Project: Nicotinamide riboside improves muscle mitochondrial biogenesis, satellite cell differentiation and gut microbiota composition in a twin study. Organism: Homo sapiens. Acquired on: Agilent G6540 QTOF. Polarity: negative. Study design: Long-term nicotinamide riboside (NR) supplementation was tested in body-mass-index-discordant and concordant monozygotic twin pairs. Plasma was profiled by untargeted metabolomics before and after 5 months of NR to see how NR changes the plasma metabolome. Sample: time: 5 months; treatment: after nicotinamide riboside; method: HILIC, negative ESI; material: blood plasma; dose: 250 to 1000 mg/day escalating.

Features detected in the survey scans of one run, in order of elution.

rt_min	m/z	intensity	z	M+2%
3.38	423.000	1.1e3	-	-
3.38	324.994	1.1e3	-	-
3.38	474.994	1.0e3	-	-
3.38	244.985	1.0e3	-	-
3.38	555.004	9.9e2	-	-
3.38	560.996	9.6e2	-	-
3.38	252.993	9.6e2	-	-
3.38	709.002	9.3e2	-	-
3.38	739.005	9.3e2	-	-
3.38	540.996	9.1e2	-	-
3.38	913.007	8.8e2	-	-
3.38	260.761	8.5e2	-	-
3.38	298.996	8.5e2	-	-
3.38	791.008	8.3e2	-	-
3.38	274.999	8.0e2	-	-
3.39	318.986	1.2e3	-	-
3.39	334.694	1.2e3	-	-
3.39	516.998	1.2e3	-	-
3.39	625.002	1.1e3	-	-
3.39	418.995	1.1e3	-	-
3.39	499.002	1.1e3	-	-
3.39	589.001	1.1e3	-	-
3.39	549.001	1.1e3	-	-
3.39	350.995	1.0e3	-	-
3.39	957.976	9.6e2	-	-
3.39	706.352	9.5e2	-	-
3.39	553.004	9.4e2	-	-
3.39	780.288	9.3e2	-	-
3.39	286.993	9.2e2	-	-
3.39	775.006	9.1e2	-	-
3.39	316.997	8.5e2	-	-
3.39	637.007	8.3e2	-	-
3.39	679.006	8.3e2	-	-
3.39	590.998	8.2e2	-	-
3.40	384.995	1.3e3	-	-
3.40	1002.081	1.2e3	-	-
3.40	1008.074	1.2e3	-	-
3.40	434.997	1.2e3	-	-
3.40	444.996	1.1e3	-	-
3.40	532.999	1.1e3	-	-
3.40	394.992	1.1e3	-	-
3.40	613.008	1.0e3	-	-
3.40	605.002	1.0e3	-	-
3.40	615.002	9.9e2	-	-
3.40	344.988	9.8e2	-	-
3.40	777.013	9.6e2	-	-
3.40	562.999	9.6e2	-	-
3.40	632.422	9.5e2	-	-
3.40	598.998	9.5e2	-	-
3.40	699.001	9.2e2	-	-
3.40	330.700	9.0e2	-	-
3.40	695.010	9.0e2	-	-
3.40	869.013	8.4e2	-	-
3.40	705.004	8.0e2	-	-
3.41	382.997	1.2e3	-	-
3.41	410.995	1.2e3	-	-
3.41	455.001	1.2e3	-	-
3.41	584.995	1.2e3	-	-
3.41	420.998	1.1e3	-	-
3.41	439.001	1.1e3	-	-
3.41	367.000	1.1e3	-	-
3.41	386.992	1.1e3	-	-
3.41	558.994	1.1e3	-	-
3.41	426.992	1.1e3	-	-
3.41	609.004	1.1e3	-	-
3.41	314.994	1.1e3	-	-
3.41	430.999	1.0e3	-	-
3.41	506.998	9.7e2	-	-
3.41	1000.086	9.0e2	-	-
3.41	256.767	8.9e2	-	-
3.41	693.009	8.8e2	-	-
3.41	883.006	8.4e2	-	-
3.41	887.001	8.0e2	-	-
3.41	480.562	8.0e2	-	-
3.42	1006.078	1.1e3	-	-
3.42	531.002	1.1e3	-	-
3.42	471.000	1.1e3	-	-
3.42	663.002	1.1e3	-	-
3.42	370.993	1.1e3	-	-
3.42	340.998	1.1e3	-	-
3.42	482.996	1.0e3	-	-
3.42	497.000	1.0e3	-	-
3.42	630.999	1.0e3	-	-
3.42	733.000	1.0e3	-	-
3.42	378.997	9.8e2	-	-
3.42	526.994	9.8e2	-	-
3.42	697.003	9.1e2	-	-
3.42	827.004	9.1e2	-	-
3.42	667.009	8.9e2	-	-
3.42	592.993	8.9e2	-	-
3.42	494.998	8.8e2	-	-
3.42	727.007	8.6e2	-	-
3.42	925.010	8.6e2	-	-
3.42	785.010	8.5e2	-	-
3.42	259.001	8.4e2	-	-
3.42	242.989	8.3e2	-	-
3.42	725.009	8.3e2	-	-
3.42	835.000	8.3e2	-	-
3.42	641.000	8.2e2	-	-
3.42	676.998	8.1e2	-	-
3.42	779.003	8.0e2	-	-
3.42	701.009	8.0e2	-	-
3.43	505.005	1.2e3	-	-
3.43	284.999	1.2e3	-	-
3.43	424.997	1.1e3	-	-
3.43	488.997	1.1e3	-	-
3.43	415.000	1.1e3	-	-
3.43	649.003	1.1e3	-	-
3.43	634.998	1.0e3	-	-
3.43	572.999	9.7e2	-	-
3.43	673.000	9.6e2	-	-
3.43	380.998	9.6e2	-	-
3.43	829.004	9.4e2	-	-
3.43	619.001	9.3e2	-	-
3.43	737.004	8.8e2	-	-
3.43	745.003	8.8e2	-	-
3.43	362.992	8.8e2	-	-
3.43	348.995	8.6e2	-	-
3.43	478.997	8.6e2	-	-
3.43	715.001	8.6e2	-	-
3.43	711.008	8.5e2	-	-
3.43	312.991	8.5e2	-	-
3.43	875.005	8.5e2	-	-
3.43	552.994	8.4e2	-	-
3.43	847.009	7.9e2	-	-
3.44	617.004	1.1e3	-	-
3.44	428.996	1.0e3	-	-
3.44	430.992	9.6e2	-	-
3.44	433.003	9.4e2	-	-
3.44	805.009	9.1e2	-	-
3.44	512.996	9.0e2	-	-
3.44	679.000	8.9e2	-	-
3.44	412.998	8.6e2	-	-
3.44	659.002	8.2e2	-	-
3.44	813.006	8.0e2	-	-
3.45	294.986	1.2e3	-	-
3.45	368.993	1.1e3	-	-
3.45	452.998	1.1e3	-	-
3.45	508.996	1.1e3	-	-
3.45	593.003	1.0e3	-	-
3.45	524.994	1.0e3	-	-
3.45	456.993	1.0e3	-	-
3.45	682.994	9.5e2	-	-
3.45	388.996	9.3e2	-	-
3.45	799.002	8.9e2	-	-
3.45	643.001	8.8e2	-	-
3.45	762.998	8.2e2	-	-
3.46	354.987	1.2e3	-	-
3.46	484.995	1.2e3	-	-
3.46	466.998	1.1e3	-	-
3.46	450.998	1.1e3	-	-
3.46	739.001	9.8e2	-	-
3.46	627.002	9.5e2	-	-
3.46	560.997	9.2e2	-	-
3.46	226.995	8.8e2	-	-
3.46	765.009	8.6e2	-	-
3.46	272.992	8.2e2	-	-
3.46	665.002	8.0e2	-	-
3.47	502.997	1.1e3	-	-
3.47	306.996	1.1e3	-	-
3.47	258.765	1.1e3	-	-
3.47	622.998	1.0e3	-	-
3.47	597.000	1.0e3	-	-
3.47	534.996	1.0e3	-	-
3.47	442.994	9.0e2	-	-
3.47	692.997	8.8e2	-	-
3.47	577.003	8.2e2	-	-
3.47	639.001	8.2e2	-	-
3.47	741.003	8.2e2	-	-
3.48	450.992	1.2e3	-	-
3.48	550.997	1.2e3	-	-
3.48	262.994	1.1e3	-	-
3.48	339.003	9.9e2	-	-
3.48	568.998	9.7e2	-	-
3.48	366.994	9.5e2	-	-
3.48	414.995	9.5e2	-	-
3.48	729.004	9.3e2	-	-
3.48	574.999	9.0e2	-	-
3.48	290.992	8.9e2	-	-
3.48	670.995	8.7e2	-	-
3.48	513.006	8.5e2	-	-
3.48	903.011	8.4e2	-	-
3.48	657.008	8.4e2	-	-
3.49	554.999	1.2e3	-	-
3.49	244.989	1.1e3	-	-
3.49	966.998	1.1e3	-	-
3.49	687.008	1.1e3	-	-
3.49	583.000	1.0e3	-	-
3.49	610.999	1.0e3	-	-
3.49	461.003	9.8e2	-	-
3.49	298.995	9.5e2	-	-
3.49	636.999	9.2e2	-	-
3.49	598.993	9.1e2	-	-
3.49	520.994	8.9e2	-	-
3.49	781.002	8.1e2	-	-
3.50	250.992	9.2e2	-	-
3.50	704.997	8.3e2	-	-
3.50	364.994	8.2e2	-	-
3.50	849.004	7.9e2	-	-
3.51	302.989	1.3e3	-	-
